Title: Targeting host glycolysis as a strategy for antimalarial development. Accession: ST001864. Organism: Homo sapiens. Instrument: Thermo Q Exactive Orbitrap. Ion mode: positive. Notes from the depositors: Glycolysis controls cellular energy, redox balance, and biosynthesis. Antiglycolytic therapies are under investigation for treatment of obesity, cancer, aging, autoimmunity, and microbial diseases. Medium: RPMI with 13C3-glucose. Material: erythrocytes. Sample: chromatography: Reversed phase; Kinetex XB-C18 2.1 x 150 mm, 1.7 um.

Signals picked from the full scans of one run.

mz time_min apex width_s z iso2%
576.939 1.10 2.5e5 3 - -
555.020 1.10 2.5e5 3 - -
359.000 1.10 2.4e5 6 - -
524.926 1.10 2.3e5 3 - -
706.969 1.10 2.2e5 3 - -
167.079 1.10 2.0e5 9 - -
231.100 1.10 1.6e5 9 - -
526.923 1.10 1.5e5 3 - -
246.182 1.10 1.5e5 6 - -
458.936 1.10 1.4e5 3 - -
185.042 1.10 1.3e5 8 - -
191.916 1.10 1.2e5 6 - -
424.990 1.11 3.8e5 3 - -
508.952 1.11 3.3e5 3 - -
688.901 1.11 3.1e5 3 - -
770.864 1.11 3.0e5 3 - -
790.930 1.11 2.9e5 3 - -
374.974 1.11 2.9e5 4 - -
838.852 1.11 2.8e5 3 - -
620.914 1.11 2.7e5 3 - -
99.092 1.11 2.7e5 3 - -
253.120 1.11 2.6e5 11 - -
171.053 1.11 2.6e5 7 - -
442.961 1.11 2.6e5 3 - -
456.938 1.11 2.5e5 3 - -
552.927 1.11 2.5e5 3 - -
592.913 1.11 2.4e5 3 - -
679.126 1.11 2.4e5 3 - -
660.901 1.11 2.2e5 3 - -
388.950 1.11 2.1e5 3 - -
704.875 1.11 2.1e5 3 - -
831.074 1.11 2.1e5 3 - -
756.889 1.11 2.0e5 3 - -
874.891 1.11 2.0e5 3 - -
740.915 1.11 1.9e5 3 - -
774.957 1.11 1.8e5 3 - -
510.949 1.11 1.7e5 3 - -
594.910 1.11 1.6e5 3 - -
429.240 1.11 1.5e5 6 - -
309.204 1.11 1.4e5 12 - -
